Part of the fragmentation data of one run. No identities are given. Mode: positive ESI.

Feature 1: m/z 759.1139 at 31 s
Product m/z;Relative %
121.064;26
122.069;4
138.090;52
139.092;3
267.943;2
475.986;2
476.997;2
477.994;5
540.005;4
556.523;2
558.005;3
615.095;2
622.030;100
623.034;15
624.044;3

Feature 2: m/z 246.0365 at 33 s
Product m/z;Relative %
80.973;7
83.048;8
84.081;6
101.070;9
113.057;7
116.069;8
116.095;9
118.085;11
129.101;13
130.099;10
130.927;8
132.117;8
134.097;8
147.108;7
168.995;8
184.097;8
186.111;6
198.122;13
201.019;6
207.012;8
229.146;12
246.037;100

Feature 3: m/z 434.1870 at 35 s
Product m/z;Relative %
140.076;6
169.095;14
170.124;6
188.034;8
189.004;6
190.988;7
195.030;8
201.065;18
207.017;9
210.073;6
213.087;6
246.039;10
303.033;7
325.168;7
335.189;6
352.028;6
361.099;6
374.166;10
376.177;6
392.184;10
432.190;7
434.187;100

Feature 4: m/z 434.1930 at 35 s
Product m/z;Relative %
119.983;5
134.044;4
142.030;5
169.099;15
175.071;5
183.105;5
183.150;4
198.155;4
201.072;15
206.033;5
211.115;4
219.108;4
241.001;5
282.201;5
321.042;4
323.156;11
374.173;5
383.092;5
387.193;6
392.188;8
393.178;4
434.189;100

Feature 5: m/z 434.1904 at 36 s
Product m/z;Relative %
112.111;8
127.084;7
128.062;5
168.117;7
169.095;9
170.102;5
191.066;5
192.066;7
194.120;6
201.071;6
229.155;5
232.146;5
235.055;5
240.178;6
272.145;6
306.127;17
322.189;7
335.944;10
350.213;5
355.254;6
392.184;9
434.188;100

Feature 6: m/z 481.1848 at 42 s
Product m/z;Relative %
115.041;5
149.058;6
166.074;10
172.077;5
201.100;5
210.049;5
224.057;6
227.197;7
243.098;6
279.122;6
297.044;5
297.095;6
351.113;8
356.035;6
367.081;7
384.126;5
392.054;6
463.175;5
467.053;5
479.182;7
479.279;8
481.192;100

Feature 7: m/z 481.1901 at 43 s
Product m/z;Relative %
120.074;8
153.999;3
166.077;5
175.138;5
203.104;4
205.103;4
207.116;4
230.082;5
255.044;4
261.085;4
265.013;8
299.124;6
314.067;4
317.137;11
317.969;4
331.125;4
383.118;5
417.850;4
432.148;5
437.098;4
443.224;5
481.190;100

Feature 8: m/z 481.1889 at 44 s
Product m/z;Relative %
100.075;7
120.081;11
136.061;9
166.083;8
178.980;13
227.092;7
229.077;8
234.007;9
271.068;6
278.066;7
304.067;7
319.127;11
348.078;10
352.360;8
352.820;10
374.177;9
392.995;8
409.103;6
425.864;13
442.936;7
458.112;5
481.186;100

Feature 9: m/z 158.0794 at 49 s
Product m/z;Relative %
114.053;7
116.001;9
125.000;13
128.947;6
129.979;7
130.055;7
130.085;16
140.071;7
143.946;5
158.080;100

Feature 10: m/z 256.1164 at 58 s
Product m/z;Relative %
85.062;6
94.041;6
126.054;8
127.058;5
133.076;5
140.080;6
155.083;10
161.051;5
195.113;11
196.908;5
208.089;4
210.113;12
212.008;8
231.932;6
231.990;9
239.144;19
256.116;100

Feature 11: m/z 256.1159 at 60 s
Product m/z;Relative %
85.066;8
103.948;8
109.011;8
126.049;12
135.041;6
139.144;4
149.054;8
167.074;8
179.961;5
196.142;7
209.124;4
210.111;14
213.090;7
213.920;7
222.040;5
231.933;4
256.118;100

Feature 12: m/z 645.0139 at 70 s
Product m/z;Relative %
135.000;33
167.085;20
241.014;21
307.949;15
339.026;19
411.819;26
448.022;23
496.980;17
505.455;19
569.698;21
608.065;15
610.008;18
625.265;14
642.232;37
645.009;100

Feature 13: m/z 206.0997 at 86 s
Product m/z;Relative %
115.051;8
118.066;14
132.065;6
142.063;13
144.077;11
145.082;5
146.056;27
147.067;8
159.086;8
163.935;6
164.071;5
170.058;7
188.069;100
189.073;14
190.078;7
206.101;5

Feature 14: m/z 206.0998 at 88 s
Product m/z;Relative %
118.064;6
130.064;2
132.079;4
144.080;11
146.059;25
147.063;4
159.092;9
188.069;100
189.075;11
190.074;3
206.097;2

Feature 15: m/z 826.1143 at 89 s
Product m/z;Relative %
142.933;7
188.073;24
189.073;9
205.097;30
206.099;11
246.935;7
247.935;7
267.025;5
269.930;9
439.968;10
457.940;5
475.972;5
477.991;6
479.000;8
518.841;5
530.735;6
540.000;11
549.809;7
621.965;20
622.029;100
623.027;10
653.950;9

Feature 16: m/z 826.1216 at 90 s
Product m/z;Relative %
186.962;6
188.068;24
205.096;39
206.096;6
316.944;5
332.953;5
352.031;5
395.975;6
425.828;5
436.047;5
487.991;5
493.077;6
558.029;10
622.030;100
623.026;13
624.037;12
642.001;7
646.521;5
683.528;6
689.955;5
747.938;5
805.960;5

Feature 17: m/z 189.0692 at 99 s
Product m/z;Relative %
84.958;3
91.052;2
101.104;3
115.054;2
117.058;5
118.065;25
129.057;2
132.081;5
135.970;4
143.073;11
144.044;2
144.079;31
146.059;100
147.060;7
155.066;4
160.074;2
161.074;2
166.027;2
170.058;14
171.063;2
182.961;4
186.063;3

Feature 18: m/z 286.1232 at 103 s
Product m/z;Relative %
101.068;9
110.996;5
115.049;59
116.065;5
119.071;6
125.068;6
127.018;17
128.027;6
147.022;6
147.066;6
159.022;18
220.857;6
222.005;6
236.085;5
239.106;5
241.063;100
242.065;18
243.063;12
256.064;5
257.023;5
284.194;12
286.121;16

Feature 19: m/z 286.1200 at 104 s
Product m/z;Relative %
81.048;4
87.044;5
115.050;35
116.051;4
127.022;11
143.112;4
149.137;7
153.035;4
153.063;4
159.022;17
171.105;7
190.962;5
224.091;5
227.129;6
238.060;6
241.062;100
242.064;24
244.086;4
262.906;8
269.044;4
284.195;15
286.118;17

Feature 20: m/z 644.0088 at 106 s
Product m/z;Relative %
111.048;6
125.031;5
262.121;5
329.960;4
357.112;4
392.052;5
418.771;6
438.187;6
457.054;4
465.453;5
500.931;5
514.994;4
542.122;6
549.281;4
554.978;6
596.444;8
602.032;7
608.961;5
641.011;20
641.478;4
642.016;6
644.016;100

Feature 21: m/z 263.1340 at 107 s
Product m/z;Relative %
83.088;3
84.044;4
85.084;3
86.092;3
126.010;4
132.105;8
137.134;3
158.118;2
169.130;3
174.043;4
176.049;4
183.146;4
205.108;4
212.851;3
218.109;3
218.962;2
236.082;3
246.116;5
247.087;2
260.193;3
261.130;100
263.136;21

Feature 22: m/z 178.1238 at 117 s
Product m/z;Relative %
82.054;7
89.939;4
91.048;6
99.004;5
119.047;22
136.933;6
151.074;6
166.038;7
178.122;100

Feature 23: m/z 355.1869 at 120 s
Product m/z;Relative %
132.070;10
168.053;7
177.016;6
179.119;34
199.020;6
208.063;7
215.971;6
219.062;6
240.132;7
248.160;6
251.002;5
263.176;8
290.989;9
309.154;10
309.180;34
310.175;9
311.067;7
311.173;7
319.112;6
324.033;6
347.844;6
355.183;100

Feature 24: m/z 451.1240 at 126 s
Product m/z;Relative %
142.051;7
151.038;15
179.069;9
184.095;9
225.032;7
246.094;9
254.101;9
277.045;8
283.112;7
287.114;12
303.146;10
319.934;9
331.177;8
340.152;7
347.173;12
351.092;8
361.091;12
372.198;8
408.034;9
427.080;10
449.165;8
451.121;100

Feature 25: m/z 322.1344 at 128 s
Product m/z;Relative %
120.062;8
129.099;9
130.067;8
142.066;9
161.074;11
162.076;11
163.024;15
169.126;12
182.043;9
186.119;9
190.111;10
206.115;10
230.098;9
256.112;10
303.152;8
307.137;8
311.177;10
314.812;14
317.979;10
320.139;100
320.220;12
322.131;48

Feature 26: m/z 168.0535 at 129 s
Product m/z;Relative %
84.960;14
104.030;7
116.005;6
116.961;6
121.076;6
124.994;6
132.960;9
139.050;20
144.961;7
146.106;11
147.039;8
148.058;13
149.018;13
160.010;7
168.052;100

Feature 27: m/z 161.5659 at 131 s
Product m/z;Relative %
113.036;48
118.996;32
122.033;13
125.095;17
126.044;99
127.003;20
133.832;11
134.094;13
135.046;18
139.053;100
145.023;21
148.056;73
151.034;20
151.067;22
158.145;18

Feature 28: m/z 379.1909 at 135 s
Product m/z;Relative %
116.068;13
133.971;10
159.088;12
171.020;8
176.083;10
182.072;10
196.148;10
198.114;9
199.153;14
233.091;8
240.995;8
244.066;11
260.155;10
288.173;10
291.131;9
318.890;10
352.018;8
360.184;9
361.132;13
377.137;23
377.193;17
379.194;100

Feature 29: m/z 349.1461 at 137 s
Product m/z;Relative %
86.097;20
113.062;21
142.905;19
151.036;20
159.087;20
188.063;20
199.153;21
219.105;20
225.087;24
235.082;20
260.316;33
265.046;19
268.138;20
275.111;27
276.114;39
290.067;23
316.206;21
329.206;24
331.131;24
347.134;20
347.167;45
349.149;100

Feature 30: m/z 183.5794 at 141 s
Product m/z;Relative %
97.969;6
98.969;3
100.988;3
113.957;3
126.046;16
126.126;5
131.972;3
134.980;5
137.011;4
139.053;27
140.048;6
145.013;11
148.057;18
159.968;12
161.014;3
161.064;100
161.969;3
162.068;5
163.027;18
177.985;3
181.037;13
182.041;6

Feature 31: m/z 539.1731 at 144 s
Product m/z;Relative %
202.016;4
212.117;6
219.018;6
226.106;6
240.099;4
263.110;4
294.165;5
310.093;5
311.144;4
327.081;5
357.092;5
364.968;4
419.223;9
420.230;6
421.235;8
438.251;6
439.241;8
440.258;4
451.291;4
476.135;7
537.235;7
539.177;100

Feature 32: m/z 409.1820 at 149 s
Product m/z;Relative %
407.065;2
407.122;2
407.189;100
409.183;92

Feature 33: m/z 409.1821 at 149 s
Product m/z;Relative %
89.060;1
145.016;1
149.043;1
151.080;1
156.010;1
236.097;1
251.080;2
277.097;1
277.125;2
305.164;1
307.124;1
349.181;4
363.158;1
364.076;1
364.980;1
369.060;1
407.129;2
407.188;49
409.184;100

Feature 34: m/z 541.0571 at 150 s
Product m/z;Relative %
156.011;34
271.031;100
272.033;16
273.026;7

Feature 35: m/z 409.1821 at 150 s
Product m/z;Relative %
349.183;13
407.188;100
409.183;26

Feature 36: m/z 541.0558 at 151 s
Product m/z;Relative %
92.050;3
156.011;39
157.014;4
177.976;2
271.030;100
272.032;12
273.026;7

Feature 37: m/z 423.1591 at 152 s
Product m/z;Relative %
120.078;3
132.095;3
161.097;3
187.042;3
189.039;4
220.067;4
222.042;2
240.118;3
241.044;3
248.985;3
275.139;4
278.100;4
305.161;3
329.364;3
355.197;4
363.168;15
364.165;6
378.141;4
403.019;3
421.115;3
421.167;100
423.160;46

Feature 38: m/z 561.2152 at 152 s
Product m/z;Relative %
93.071;9
135.084;7
170.102;10
199.067;8
222.045;7
243.122;8
246.146;7
259.098;9
261.116;10
279.061;9
293.012;24
294.025;9
307.036;8
386.100;8
464.664;8
465.179;8
471.007;8
476.298;7
481.262;100
482.204;9
482.262;30
515.377;8

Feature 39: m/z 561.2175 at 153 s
Product m/z;Relative %
109.061;10
179.065;8
211.033;8
227.113;7
262.152;9
278.126;8
293.016;10
302.151;7
337.166;8
348.124;8
443.083;8
448.086;11
476.658;9
481.262;100
482.261;11
483.266;9
484.297;10
510.129;10
515.695;12
545.500;9
558.286;14
561.209;8

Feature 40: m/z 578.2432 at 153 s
Product m/z;Relative %
125.064;5
165.125;4
181.086;5
189.042;8
250.906;6
251.075;8
251.098;5
252.094;5
263.139;4
272.874;7
277.099;5
325.146;7
435.182;4
462.127;6
476.054;5
481.260;100
482.264;30
483.265;7
495.233;5
497.231;15
498.226;6
576.280;5

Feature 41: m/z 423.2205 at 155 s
Product m/z;Relative %
89.058;7
159.077;13
166.061;9
185.057;7
197.070;7
198.079;7
205.005;7
211.069;9
232.115;8
248.115;8
255.956;7
266.918;8
293.109;12
294.095;8
313.201;10
339.037;9
341.096;7
349.277;12
363.170;9
391.207;12
421.159;33
423.222;100

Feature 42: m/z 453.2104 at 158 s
Product m/z;Relative %
393.210;11
394.213;3
451.214;100
453.211;14

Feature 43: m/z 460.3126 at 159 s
Product m/z;Relative %
86.098;9
89.057;33
121.051;9
131.066;8
136.077;9
140.074;9
157.062;9
164.100;8
177.105;8
191.086;14
200.147;9
233.148;9
241.036;10
256.041;9
289.117;9
292.104;8
346.984;9
352.098;8
415.258;56
416.257;9
450.170;10
460.309;100

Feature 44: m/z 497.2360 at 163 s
Product m/z;Relative %
98.059;1
189.093;1
304.156;1
436.806;1
495.040;1
495.241;37
497.236;100

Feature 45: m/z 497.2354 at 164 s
Product m/z;Relative %
437.240;7
495.242;100
497.235;60

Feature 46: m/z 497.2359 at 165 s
Product m/z;Relative %
437.234;10
495.241;100
497.239;12

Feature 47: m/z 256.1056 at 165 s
Product m/z;Relative %
100.027;8
126.041;10
145.134;8
146.045;16
152.056;10
157.094;8
160.044;8
160.065;9
161.063;20
174.071;9
177.061;11
179.033;9
196.088;12
203.073;12
205.091;17
207.053;20
208.043;9
225.088;10
227.113;35
239.144;25
251.071;9
256.108;100

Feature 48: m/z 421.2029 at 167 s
Product m/z;Relative %
115.054;7
117.056;5
129.101;5
130.064;7
152.947;7
189.056;8
194.117;5
203.069;7
243.063;5
249.071;6
261.101;5
329.090;5
348.029;5
375.197;7
404.269;6
405.147;6
413.187;11
413.675;6
419.112;5
419.223;8
419.271;7
421.201;100

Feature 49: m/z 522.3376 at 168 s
Product m/z;Relative %
87.044;3
89.059;42
90.063;2
131.069;2
133.085;46
134.088;3
177.111;23
178.114;2
221.137;7
265.163;4
271.130;3
309.192;3
415.254;3
459.279;3
503.306;100
504.310;23
505.311;6
520.332;90
522.337;5

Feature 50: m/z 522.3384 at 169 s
Product m/z;Relative %
87.044;3
89.060;48
90.063;2
131.070;2
133.085;50
134.088;4
177.112;21
178.115;2
221.137;7
265.162;4
309.189;2
415.253;2
459.278;4
503.306;100
504.310;22
505.310;5
520.333;87
522.339;5

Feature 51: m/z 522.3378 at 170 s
Product m/z;Relative %
87.044;5
89.059;38
90.062;3
131.069;3
133.085;44
134.087;3
177.111;22
221.137;8
265.161;3
309.191;4
371.229;2
415.255;4
459.280;3
503.305;100
504.309;21
505.311;5
520.332;85
522.339;5

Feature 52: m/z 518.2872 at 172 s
Product m/z;Relative %
87.046;11
89.060;57
103.040;18
107.068;11
109.099;7
133.083;46
177.107;14
188.002;7
190.065;7
191.089;9
193.097;7
221.136;18
283.172;8
297.151;10
324.172;8
325.173;7
367.066;7
415.251;8
471.280;17
503.304;100
504.308;17
518.290;15

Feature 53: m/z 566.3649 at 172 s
Product m/z;Relative %
87.044;2
89.059;26
133.085;29
134.089;2
177.111;13
221.137;5
265.164;3
547.333;66
548.335;17
549.337;4
564.359;100
566.365;6

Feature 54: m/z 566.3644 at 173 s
Product m/z;Relative %
89.059;22
133.085;25
134.089;2
177.111;13
221.137;5
265.162;2
547.332;66
548.335;16
549.338;4
564.359;100
566.365;6

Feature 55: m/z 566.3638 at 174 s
Product m/z;Relative %
87.043;3
89.059;28
133.085;29
134.089;3
177.111;13
221.138;4
265.161;2
547.333;65
548.336;17
549.338;3
564.359;100
566.367;5

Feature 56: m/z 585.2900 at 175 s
Product m/z;Relative %
525.288;9
526.288;2
583.294;100
585.291;21

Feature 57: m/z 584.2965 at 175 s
Product m/z;Relative %
89.059;2
162.081;2
331.169;2
525.290;35
526.292;8
527.292;3
582.380;3
584.298;100

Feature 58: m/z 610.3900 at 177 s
Product m/z;Relative %
87.044;2
89.059;18
133.085;21
177.111;9
221.137;3
591.359;43
592.362;12
593.364;3
608.385;100
610.391;7

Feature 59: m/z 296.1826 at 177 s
Product m/z;Relative %
80.056;24
89.059;100
90.061;5
102.067;19
107.069;4
111.071;12
124.080;31
131.070;4
133.060;3
133.085;91
134.090;5
142.092;6
146.093;15
151.091;3
155.100;22
164.104;5
165.104;3
168.105;3
177.112;27
199.124;6
219.120;3
221.132;3

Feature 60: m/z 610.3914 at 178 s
Product m/z;Relative %
87.044;3
89.059;26
133.085;27
177.111;12
221.136;3
591.358;46
592.362;13
593.366;3
608.385;100
610.389;6

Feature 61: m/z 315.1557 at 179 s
Product m/z;Relative %
89.058;7
133.088;3
144.076;2
145.018;3
161.065;4
163.028;3
166.093;3
177.115;3
183.083;3
207.052;7
218.103;3
225.062;3
233.073;4
240.112;3
249.113;4
251.078;6
271.132;5
277.096;5
278.092;2
293.142;9
298.294;2
315.156;100

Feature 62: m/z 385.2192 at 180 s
Product m/z;Relative %
133.077;9
134.044;8
161.131;9
169.041;9
177.015;13
180.079;8
216.008;8
218.122;8
219.063;11
222.099;8
224.134;8
243.152;10
249.899;8
278.095;8
293.151;8
309.107;9
323.167;8
341.169;18
342.239;11
355.084;8
368.242;12
385.218;100

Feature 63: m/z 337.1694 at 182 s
Product m/z;Relative %
89.059;18
133.087;8
144.078;8
145.017;2
163.027;2
166.089;10
177.110;6
188.103;6
189.042;3
207.054;6
210.116;6
218.099;2
232.128;4
233.070;3
251.080;8
262.124;2
277.093;3
293.143;2
315.155;8
315.657;4
329.187;6
337.169;100

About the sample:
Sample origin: Homo sapiens
Acquired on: maXis impact HD
Study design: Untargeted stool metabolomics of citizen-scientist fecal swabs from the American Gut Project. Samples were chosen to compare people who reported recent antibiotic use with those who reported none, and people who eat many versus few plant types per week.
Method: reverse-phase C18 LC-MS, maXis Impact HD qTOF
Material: stool (fecal swab)
Extract: 90% ethanol-water
Dataset: American Gut Phase 1 - Metabolomics
Tags: human, stool, fecal, metabolome
